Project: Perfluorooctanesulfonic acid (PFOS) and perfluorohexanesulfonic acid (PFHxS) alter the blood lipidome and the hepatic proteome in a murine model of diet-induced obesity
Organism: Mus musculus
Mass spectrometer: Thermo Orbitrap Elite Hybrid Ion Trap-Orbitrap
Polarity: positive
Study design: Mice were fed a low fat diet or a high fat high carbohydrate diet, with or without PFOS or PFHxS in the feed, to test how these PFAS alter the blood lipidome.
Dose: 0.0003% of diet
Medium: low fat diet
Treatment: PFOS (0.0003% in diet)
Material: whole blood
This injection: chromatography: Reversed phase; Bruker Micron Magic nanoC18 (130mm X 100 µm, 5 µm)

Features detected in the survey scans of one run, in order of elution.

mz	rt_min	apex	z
531.892	20.06	3.7e3	-
516.301	20.11	2.0e4	1
499.275	20.16	2.0e4	1
613.852	20.16	9.9e2	-
536.328	20.19	1.0e3	-
541.283	20.19	1.0e3	-
933.799	20.19	9.5e2	-
667.867	20.23	2.2e3	-
882.802	20.23	8.6e2	-
476.307	20.28	2.8e4	1
481.262	20.28	2.3e4	1
459.280	20.28	2.0e4	1
452.870	20.30	4.9e3	-
454.867	20.30	4.0e3	-
456.864	20.30	1.8e3	-
498.115	20.30	1.2e3	-
497.236	20.30	1.0e3	-
381.022	20.34	3.6e3	1
640.284	20.38	1.3e3	-
667.222	20.38	1.1e3	-
645.240	20.38	9.2e2	-
450.113	20.38	9.1e2	-
443.225	20.50	2.7e3	-
600.289	20.50	1.1e3	-
666.391	20.50	1.1e3	-
671.346	20.50	1.0e3	-
627.226	20.50	9.8e2	-
405.210	20.61	8.6e2	-
681.228	20.61	8.1e2	-
452.870	20.64	3.8e3	-
490.286	20.64	2.1e3	-
495.241	20.64	1.7e3	-
449.096	20.64	7.7e2	-
743.192	20.70	1.3e3	-
610.852	20.70	1.1e3	-
454.970	20.70	9.4e2	-
594.157	20.74	1.1e4	1
607.210	20.74	2.0e3	-
670.174	20.74	1.5e3	-
555.948	20.74	8.0e2	-
399.199	20.78	1.7e4	1
521.257	20.78	6.1e3	1
516.301	20.78	3.9e3	1
499.275	20.78	3.5e3	1
419.974	20.78	1.3e3	-
580.354	20.84	1.5e3	-
581.257	20.84	1.3e3	-
585.309	20.84	1.1e3	-
474.913	20.84	1.1e3	-
701.258	20.84	1.0e3	-
689.833	20.84	9.8e2	-
626.853	20.84	8.4e2	-
670.151	20.84	7.6e2	-
525.875	20.89	1.5e3	-
541.262	20.97	7.9e2	-
503.306	21.00	3.1e4	1
421.204	21.00	8.8e2	-
710.417	21.02	9.4e2	-
377.262	21.02	8.3e2	-
711.248	21.07	2.0e3	-
684.310	21.07	1.7e3	-
715.372	21.07	1.0e3	-
706.292	21.07	1.0e3	-
689.265	21.09	1.1e3	-
746.827	21.09	1.1e3	-
534.191	21.09	7.8e2	-
597.152	21.12	1.2e3	-
761.219	21.12	9.0e2	-
524.133	21.12	7.9e2	-
644.315	21.22	9.9e2	-
428.204	21.22	7.8e2	-
671.253	21.27	9.3e2	-
539.267	21.34	2.3e3	-
645.849	21.39	2.3e3	-
534.312	21.39	2.1e3	-
376.899	21.39	1.2e3	-
517.285	21.39	1.1e3	-
608.210	21.39	9.7e2	-
736.843	21.42	1.1e3	-
730.826	21.42	8.1e2	-
565.283	21.46	1.4e4	1
543.301	21.46	7.9e3	1
560.328	21.46	7.4e3	1
624.380	21.46	1.4e3	-
629.335	21.46	1.1e3	-
523.140	21.46	9.7e2	-
374.102	21.46	9.1e2	-
615.179	21.46	7.8e2	-
453.344	21.51	2.2e3	-
625.284	21.51	1.7e3	-
431.892	21.51	1.4e3	-
475.325	21.51	1.4e3	-
599.390	21.54	9.5e2	-
617.136	21.60	1.5e3	-
382.192	21.60	1.0e3	-
381.225	21.63	2.7e4	1
369.188	21.63	4.7e3	-
391.194	21.63	1.9e3	-
585.288	21.63	1.3e3	-
759.398	21.63	1.3e3	1
754.443	21.63	1.2e3	-
492.052	21.63	1.0e3	-
409.183	21.63	9.2e2	-
832.241	21.63	8.9e2	1
432.068	21.63	8.8e2	-
419.031	21.63	7.8e2	-
414.270	21.67	8.4e3	-
755.273	21.67	1.6e3	-
441.210	21.67	1.3e3	-
711.248	21.67	1.2e3	-
412.210	21.67	1.2e3	-
750.318	21.67	1.0e3	-
354.197	21.67	9.4e2	-
369.125	21.67	8.9e2	-
387.154	21.67	8.5e2	-
543.100	21.67	8.4e2	-
385.153	21.67	8.2e2	-
517.160	21.67	8.0e2	-
556.174	21.67	7.7e2	-
430.888	21.72	2.2e4	1
428.891	21.72	1.0e4	-
728.336	21.72	1.2e3	-
389.132	21.72	1.1e3	-
433.089	21.72	1.0e3	-
413.057	21.72	1.0e3	-
581.873	21.72	8.9e2	-
394.301	21.74	8.4e3	-
434.882	21.74	6.7e3	-
452.870	21.74	5.4e3	-
454.867	21.74	4.8e3	-
450.873	21.74	3.1e3	-
419.316	21.74	2.3e3	-
456.864	21.74	2.1e3	-
389.251	21.74	1.7e3	-
447.346	21.74	1.5e3	-
436.879	21.74	1.5e3	-
625.237	21.74	9.6e2	-
369.212	21.74	8.4e2	-
370.192	21.74	8.0e2	-
737.417	21.74	7.6e2	-
464.143	21.78	1.1e4	-
351.178	21.78	8.9e3	1
441.298	21.78	7.2e3	1
358.066	21.78	5.0e3	-
431.092	21.78	4.7e3	-
427.230	21.78	3.3e3	1
397.183	21.78	3.0e3	-
469.329	21.78	2.8e3	1
397.220	21.78	2.6e3	1
523.132	21.78	2.4e3	-
413.215	21.78	2.3e3	1
369.122	21.78	2.0e3	-
507.101	21.78	2.0e3	-
355.173	21.78	1.9e3	-
379.173	21.78	1.5e3	-
393.188	21.78	1.5e3	-
457.241	21.78	1.3e3	-
438.239	21.78	9.6e2	-
421.183	21.78	8.3e2	-
358.049	21.78	7.6e2	-
541.121	21.83	1.8e4	-
448.116	21.83	1.2e4	-
425.215	21.83	8.4e3	-
409.220	21.83	7.4e3	1
522.135	21.83	7.3e3	-
425.287	21.83	7.2e3	-
365.193	21.83	5.9e3	1
407.204	21.83	5.4e3	-
419.974	21.83	3.5e3	-
395.204	21.83	2.8e3	-
540.158	21.83	2.8e3	-
386.015	21.83	2.5e3	-
423.199	21.83	2.2e3	-
352.981	21.83	2.2e3	-
453.246	21.83	2.0e3	-
350.987	21.83	2.0e3	-
465.231	21.83	1.7e3	-
353.040	21.83	1.6e3	-
421.329	21.83	1.5e3	-
460.275	21.83	1.4e3	-
365.157	21.83	1.2e3	-
369.012	21.83	9.4e2	-
417.056	21.83	9.3e2	-
618.333	21.83	8.8e2	-
361.162	21.83	8.4e2	-
497.236	21.83	8.1e2	-
375.077	21.83	8.0e2	-
623.288	21.83	8.0e2	-
590.945	21.83	7.8e2	-
485.043	21.87	2.2e3	-
624.236	21.87	2.2e3	-
413.207	21.87	2.1e3	2
387.023	21.87	1.7e3	-
411.199	21.87	1.7e3	-
557.095	21.87	1.2e3	-
395.080	21.87	9.8e2	-
399.738	21.87	9.2e2	-
781.442	21.87	8.8e2	-
439.194	21.87	8.4e2	-
453.209	21.87	7.8e2	-
